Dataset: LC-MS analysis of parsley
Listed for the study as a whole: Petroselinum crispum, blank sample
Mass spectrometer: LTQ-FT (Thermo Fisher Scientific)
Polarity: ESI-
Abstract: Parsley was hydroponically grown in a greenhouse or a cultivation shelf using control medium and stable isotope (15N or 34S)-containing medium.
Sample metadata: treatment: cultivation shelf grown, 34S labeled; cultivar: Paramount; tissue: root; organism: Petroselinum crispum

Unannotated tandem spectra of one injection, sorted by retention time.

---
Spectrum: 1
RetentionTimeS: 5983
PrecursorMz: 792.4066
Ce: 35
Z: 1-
ms2:
  - [774.2773, 1.000]
  - [746.6751, 0.474]
  - [712.4800, 0.375]
  - [748.5717, 0.278]
  - [720.5660, 0.275]
  - [469.3731, 0.193]
  - [776.6274, 0.186]
  - [775.3535, 0.179]
  - [538.3328, 0.177]
  - [729.7363, 0.168]
  - [752.6840, 0.153]
  - [539.3524, 0.150]
  - [708.4693, 0.148]
  - [519.3804, 0.139]
  - [603.9390, 0.126]
  - [668.3438, 0.112]
  - [501.8306, 0.096]
  - [692.9147, 0.096]
  - [756.4057, 0.096]
  - [445.1730, 0.091]
  - [728.6880, 0.086]
  - [652.7247, 0.085]

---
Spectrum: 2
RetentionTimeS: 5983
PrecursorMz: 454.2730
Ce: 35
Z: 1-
ms2:
  - [408.3545, 1.000]
  - [435.9928, 0.046]

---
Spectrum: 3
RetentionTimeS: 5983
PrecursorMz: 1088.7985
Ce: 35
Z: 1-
ms2:
  - [1044.8165, 1.000]
  - [760.5085, 0.472]
  - [993.8962, 0.448]
  - [741.3657, 0.322]
  - [1054.4611, 0.290]
  - [713.4431, 0.238]
  - [789.9413, 0.230]
  - [1037.3663, 0.203]
  - [864.4910, 0.160]
  - [1084.4429, 0.149]
  - [1043.8296, 0.147]
  - [1072.5500, 0.144]
  - [333.8962, 0.138]
  - [759.4934, 0.092]
  - [1063.8052, 0.064]
  - [506.5857, 0.056]
  - [748.0320, 0.050]
  - [791.8149, 0.047]
  - [495.1473, 0.034]
  - [822.6847, 0.032]
  - [714.1111, 0.028]
  - [758.3633, 0.026]

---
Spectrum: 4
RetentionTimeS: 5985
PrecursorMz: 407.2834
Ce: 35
ms2:
  - [389.3546, 1.000]

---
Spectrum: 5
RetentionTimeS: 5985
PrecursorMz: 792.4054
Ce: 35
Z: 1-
ms2:
  - [775.3540, 1.000]
  - [730.6287, 0.325]
  - [541.6423, 0.193]
  - [471.3666, 0.151]
  - [777.6656, 0.140]
  - [527.4995, 0.138]
  - [495.7912, 0.132]
  - [707.4540, 0.114]
  - [613.7511, 0.110]
  - [746.7940, 0.109]
  - [582.7150, 0.103]
  - [756.8091, 0.101]
  - [508.4085, 0.095]
  - [498.2170, 0.093]
  - [731.7752, 0.091]
  - [579.0510, 0.083]
  - [739.5509, 0.077]
  - [526.5897, 0.073]
  - [603.7150, 0.073]
  - [634.9341, 0.065]
  - [664.2031, 0.065]
  - [760.5492, 0.063]

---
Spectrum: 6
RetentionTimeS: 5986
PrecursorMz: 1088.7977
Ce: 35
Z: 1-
ms2:
  - [1044.6337, 1.000]
  - [760.5305, 0.283]
  - [714.2742, 0.224]
  - [1046.1819, 0.133]
  - [682.8440, 0.116]
  - [1000.1339, 0.106]
  - [728.5900, 0.097]
  - [771.4806, 0.082]
  - [582.6234, 0.071]
  - [1072.4211, 0.067]
  - [1028.3417, 0.063]
  - [698.6117, 0.063]
  - [552.3063, 0.058]
  - [1059.1036, 0.057]
  - [775.8950, 0.056]
  - [750.3555, 0.034]
  - [1046.8776, 0.034]
  - [474.6725, 0.033]
  - [758.4650, 0.028]
  - [715.9976, 0.026]

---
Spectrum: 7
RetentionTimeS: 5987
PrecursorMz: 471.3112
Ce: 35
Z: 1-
ms2:
  - [427.4127, 1.000]
  - [319.3790, 0.050]
  - [409.4421, 0.039]
  - [453.4549, 0.033]
  - [452.4403, 0.021]

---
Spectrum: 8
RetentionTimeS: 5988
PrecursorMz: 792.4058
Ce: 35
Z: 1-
ms2:
  - [775.0091, 1.000]
  - [775.7744, 0.747]
  - [749.5475, 0.734]
  - [777.3439, 0.673]
  - [730.8453, 0.668]
  - [747.2586, 0.560]
  - [507.1319, 0.407]
  - [664.6804, 0.396]
  - [501.5406, 0.299]
  - [529.2883, 0.295]
  - [712.5983, 0.292]
  - [695.5647, 0.285]
  - [415.3878, 0.248]
  - [733.0040, 0.248]
  - [558.4009, 0.244]
  - [581.2549, 0.243]
  - [502.5443, 0.224]
  - [713.6837, 0.217]
  - [534.9167, 0.209]
  - [634.6874, 0.195]
  - [286.9471, 0.195]
  - [746.4752, 0.190]

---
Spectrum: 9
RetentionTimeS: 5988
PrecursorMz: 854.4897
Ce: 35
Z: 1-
ms2:
  - [809.4781, 1.000]
  - [808.3823, 0.323]
  - [525.3091, 0.085]
  - [479.2273, 0.055]
  - [521.3361, 0.042]
  - [659.9996, 0.041]
  - [837.4016, 0.041]
  - [758.8859, 0.037]
  - [524.1356, 0.031]
  - [759.6736, 0.030]
  - [783.7862, 0.026]
  - [515.1924, 0.025]
  - [478.3846, 0.023]
  - [483.2843, 0.021]
  - [836.6673, 0.021]

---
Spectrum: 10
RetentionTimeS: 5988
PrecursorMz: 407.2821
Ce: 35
ms2:
  - [389.3252, 1.000]

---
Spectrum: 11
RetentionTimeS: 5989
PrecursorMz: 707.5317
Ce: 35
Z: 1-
ms2:
  - [299.2228, 1.000]
  - [689.6450, 0.863]
  - [663.4042, 0.441]
  - [653.5016, 0.336]
  - [688.7512, 0.295]
  - [501.5350, 0.180]
  - [592.5102, 0.177]
  - [629.8124, 0.175]
  - [327.2155, 0.144]
  - [489.0734, 0.129]
  - [497.7063, 0.124]
  - [487.4080, 0.120]
  - [661.1481, 0.113]
  - [647.1194, 0.106]
  - [668.9445, 0.100]
  - [661.8250, 0.098]
  - [675.2073, 0.093]
  - [382.2006, 0.087]
  - [643.3624, 0.084]
  - [621.0532, 0.073]
  - [541.5925, 0.068]
  - [268.1859, 0.066]

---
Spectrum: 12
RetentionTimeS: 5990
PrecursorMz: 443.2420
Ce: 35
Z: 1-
ms2:
  - [387.3933, 1.000]
  - [425.3773, 0.498]
  - [389.4014, 0.226]
  - [398.9916, 0.207]
  - [368.3060, 0.155]
  - [415.3857, 0.140]
  - [397.2867, 0.139]
  - [381.4065, 0.111]
  - [301.2297, 0.109]
  - [388.6874, 0.108]
  - [341.1610, 0.097]
  - [174.0145, 0.089]
  - [183.1118, 0.083]
  - [233.2493, 0.080]
  - [315.3100, 0.079]
  - [337.3474, 0.075]
  - [257.2999, 0.070]
  - [371.7948, 0.069]
  - [374.2089, 0.065]
  - [412.2712, 0.064]
  - [407.3370, 0.062]
  - [240.2012, 0.061]

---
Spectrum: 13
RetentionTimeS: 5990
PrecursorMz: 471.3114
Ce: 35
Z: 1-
ms2:
  - [427.4413, 1.000]
  - [319.2156, 0.041]
  - [409.5021, 0.033]

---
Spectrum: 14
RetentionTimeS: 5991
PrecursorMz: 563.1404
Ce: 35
ms2:
  - [269.0753, 1.000]
  - [431.2160, 0.181]
  - [545.6276, 0.052]
  - [311.1663, 0.033]
  - [519.6199, 0.026]
  - [501.6729, 0.022]
  - [544.5153, 0.022]
  - [393.3806, 0.022]

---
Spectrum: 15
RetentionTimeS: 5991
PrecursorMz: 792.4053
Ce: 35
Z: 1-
ms2:
  - [747.9572, 1.000]
  - [775.4556, 0.948]
  - [761.1849, 0.585]
  - [563.4718, 0.510]
  - [774.6183, 0.428]
  - [267.9999, 0.398]
  - [733.7316, 0.391]
  - [458.9423, 0.391]
  - [762.0074, 0.359]
  - [716.7132, 0.349]
  - [746.7426, 0.327]
  - [713.1728, 0.315]
  - [541.5540, 0.292]
  - [469.2618, 0.281]
  - [254.0575, 0.266]
  - [495.2288, 0.237]
  - [776.5166, 0.220]
  - [765.7112, 0.214]
  - [661.2204, 0.211]
  - [632.8242, 0.205]
  - [490.2155, 0.201]
  - [749.5753, 0.201]

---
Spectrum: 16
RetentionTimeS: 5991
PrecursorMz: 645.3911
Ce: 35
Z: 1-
ms2:
  - [601.6835, 1.000]
  - [447.3529, 0.610]
  - [581.1208, 0.532]
  - [362.3598, 0.375]
  - [455.3552, 0.347]
  - [627.3303, 0.215]
  - [600.9315, 0.214]
  - [367.3962, 0.214]
  - [516.6028, 0.213]
  - [583.7133, 0.187]
  - [599.4152, 0.178]
  - [301.2392, 0.162]
  - [518.6130, 0.151]
  - [609.4564, 0.138]
  - [628.3713, 0.122]
  - [364.2847, 0.092]
  - [324.2928, 0.084]
  - [394.3487, 0.083]
  - [559.3345, 0.079]
  - [344.0662, 0.073]
  - [308.3570, 0.065]
  - [497.3867, 0.063]

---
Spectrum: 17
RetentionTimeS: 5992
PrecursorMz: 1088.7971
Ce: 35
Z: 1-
ms2:
  - [1043.8164, 1.000]
  - [1043.1443, 0.425]
  - [835.3933, 0.331]
  - [546.1096, 0.149]
  - [1046.2371, 0.149]
  - [758.4764, 0.145]
  - [712.6478, 0.133]
  - [838.4644, 0.124]
  - [803.3126, 0.116]
  - [759.5233, 0.080]
  - [1045.5652, 0.080]
  - [713.6158, 0.057]
  - [714.7219, 0.057]
  - [741.8890, 0.054]
  - [558.5688, 0.050]
  - [837.7534, 0.050]
  - [635.7034, 0.049]
  - [821.8562, 0.048]
  - [846.4573, 0.032]
  - [1061.7883, 0.031]

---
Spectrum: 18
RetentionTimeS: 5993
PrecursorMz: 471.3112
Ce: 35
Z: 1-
ms2:
  - [427.3991, 1.000]
  - [426.3116, 0.029]
  - [319.3253, 0.026]

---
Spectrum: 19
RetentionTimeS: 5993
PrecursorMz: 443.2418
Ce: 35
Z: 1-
ms2:
  - [387.4377, 1.000]
  - [424.9174, 0.453]
  - [399.2825, 0.362]
  - [355.2004, 0.135]
  - [277.2416, 0.117]
  - [406.8382, 0.109]
  - [389.3097, 0.106]
  - [398.3652, 0.103]
  - [381.4670, 0.102]
  - [415.4324, 0.094]
  - [388.2923, 0.093]
  - [285.3208, 0.079]
  - [233.1406, 0.068]
  - [327.7623, 0.068]
  - [425.6629, 0.066]
  - [241.0159, 0.063]
  - [369.1986, 0.058]
  - [329.2923, 0.057]
  - [371.2748, 0.056]
  - [259.0692, 0.054]
  - [439.4973, 0.050]
  - [337.1989, 0.042]

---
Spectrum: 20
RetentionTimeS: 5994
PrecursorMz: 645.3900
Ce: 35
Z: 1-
ms2:
  - [601.5692, 1.000]
  - [447.3663, 0.393]
  - [362.4448, 0.297]
  - [627.3930, 0.294]
  - [581.0972, 0.280]
  - [455.2846, 0.219]
  - [516.4276, 0.214]
  - [599.4222, 0.182]
  - [367.3727, 0.170]
  - [301.0228, 0.145]
  - [404.4886, 0.138]
  - [437.2119, 0.122]
  - [394.3212, 0.108]
  - [230.8934, 0.099]
  - [205.1246, 0.097]
  - [293.3450, 0.090]
  - [364.3022, 0.087]
  - [491.3516, 0.084]
  - [285.2861, 0.083]
  - [461.3444, 0.082]
  - [259.1220, 0.081]
  - [283.0590, 0.074]

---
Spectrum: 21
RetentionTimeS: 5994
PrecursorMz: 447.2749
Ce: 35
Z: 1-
ms2:
  - [415.3410, 1.000]
  - [174.9525, 0.236]
  - [347.4227, 0.152]
  - [389.3674, 0.095]
  - [429.3791, 0.045]
  - [279.2511, 0.045]
  - [160.0759, 0.038]
  - [416.3850, 0.030]

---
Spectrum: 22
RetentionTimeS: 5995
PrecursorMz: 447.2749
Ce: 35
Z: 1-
ms2:
  - [415.3406, 1.000]
  - [174.9763, 0.214]
  - [347.2921, 0.170]
  - [389.4357, 0.047]
  - [160.0071, 0.031]
  - [279.2843, 0.031]

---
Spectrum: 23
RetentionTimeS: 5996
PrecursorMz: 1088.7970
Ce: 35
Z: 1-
ms2:
  - [1043.7002, 1.000]
  - [712.8984, 0.144]
  - [758.2249, 0.123]
  - [713.7737, 0.120]
  - [1081.4412, 0.107]
  - [1042.5835, 0.090]
  - [841.5774, 0.080]
  - [819.3373, 0.075]
  - [347.2439, 0.063]
  - [958.7822, 0.054]
  - [845.5795, 0.050]
  - [936.4602, 0.050]
  - [759.2440, 0.044]
  - [919.0988, 0.039]
  - [740.4905, 0.035]
  - [1045.2678, 0.034]
  - [1061.6567, 0.032]
  - [741.4944, 0.029]
  - [977.6233, 0.023]
  - [776.1129, 0.022]
  - [641.2997, 0.021]

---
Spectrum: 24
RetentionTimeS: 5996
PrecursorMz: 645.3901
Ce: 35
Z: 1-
ms2:
  - [601.5292, 1.000]
  - [362.1965, 0.397]
  - [455.3289, 0.371]
  - [447.2605, 0.268]
  - [581.0615, 0.254]
  - [324.3231, 0.197]
  - [583.4285, 0.196]
  - [335.3347, 0.181]
  - [516.3214, 0.132]
  - [241.3053, 0.117]
  - [364.1697, 0.110]
  - [301.2826, 0.106]
  - [599.3920, 0.105]
  - [367.3229, 0.104]
  - [437.2738, 0.103]
  - [421.4583, 0.090]
  - [584.7004, 0.087]
  - [627.5193, 0.078]
  - [626.7523, 0.073]
  - [230.9821, 0.067]
  - [556.6130, 0.066]
  - [491.5193, 0.055]

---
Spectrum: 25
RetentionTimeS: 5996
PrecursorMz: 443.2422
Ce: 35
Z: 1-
ms2:
  - [387.3853, 1.000]
  - [399.3888, 0.736]
  - [425.2049, 0.506]
  - [407.4174, 0.484]
  - [353.3789, 0.261]
  - [415.4035, 0.194]
  - [355.6734, 0.187]
  - [293.2099, 0.112]
  - [359.3685, 0.107]
  - [383.0352, 0.096]
  - [390.6651, 0.095]
  - [416.1725, 0.093]
  - [385.2861, 0.093]
  - [341.3151, 0.091]
  - [192.9582, 0.086]
  - [371.3244, 0.076]
  - [144.9088, 0.076]
  - [423.0223, 0.074]
  - [414.2257, 0.073]
  - [259.0491, 0.073]
  - [207.1313, 0.070]
  - [285.2401, 0.067]

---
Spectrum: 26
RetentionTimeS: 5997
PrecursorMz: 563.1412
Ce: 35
ms2:
  - [269.1371, 1.000]
  - [431.2106, 0.269]
  - [311.1198, 0.082]
  - [545.4402, 0.072]
  - [506.3926, 0.048]
  - [544.4870, 0.029]
  - [518.8738, 0.028]
  - [413.2878, 0.028]
  - [547.4798, 0.025]
  - [500.7750, 0.024]
  - [519.5338, 0.021]

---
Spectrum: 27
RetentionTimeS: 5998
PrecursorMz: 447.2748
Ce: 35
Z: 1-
ms2:
  - [415.3582, 1.000]
  - [175.0680, 0.218]
  - [347.3937, 0.180]
  - [159.9439, 0.050]
  - [429.3266, 0.041]
  - [389.3909, 0.037]

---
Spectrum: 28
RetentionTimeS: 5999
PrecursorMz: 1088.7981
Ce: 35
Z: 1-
ms2:
  - [1043.5278, 1.000]
  - [759.6376, 0.312]
  - [758.6284, 0.203]
  - [713.7043, 0.144]
  - [1001.5775, 0.113]
  - [712.8389, 0.110]
  - [731.5646, 0.110]
  - [790.4199, 0.107]
  - [1044.1868, 0.102]
  - [1070.0925, 0.096]
  - [992.1122, 0.074]
  - [536.6431, 0.072]
  - [789.2139, 0.066]
  - [501.3274, 0.063]
  - [852.5779, 0.059]
  - [815.8258, 0.059]
  - [851.2106, 0.048]
  - [1027.2654, 0.045]
  - [504.0892, 0.043]
  - [982.1287, 0.039]
  - [469.2978, 0.038]
  - [884.9017, 0.035]

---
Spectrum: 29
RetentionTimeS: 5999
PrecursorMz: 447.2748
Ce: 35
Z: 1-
ms2:
  - [415.3746, 1.000]
  - [416.3725, 0.672]
  - [174.9860, 0.222]
  - [347.3403, 0.144]
  - [159.9750, 0.061]
  - [176.0972, 0.052]
  - [431.4592, 0.038]

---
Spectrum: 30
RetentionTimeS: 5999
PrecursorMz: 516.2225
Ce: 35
ms2:
  - [470.2994, 1.000]
  - [472.2538, 0.208]
  - [498.0850, 0.155]
  - [431.1701, 0.127]
  - [444.3047, 0.112]
  - [454.3307, 0.103]
  - [510.0934, 0.083]
  - [474.4169, 0.066]
  - [489.8409, 0.057]
  - [511.7063, 0.056]
  - [462.3683, 0.049]
  - [499.4218, 0.049]
  - [473.1956, 0.047]
  - [373.7838, 0.043]
  - [291.2287, 0.042]
  - [498.7139, 0.033]
  - [432.1419, 0.030]
  - [477.5649, 0.027]
  - [481.3940, 0.021]
  - [293.7135, 0.021]
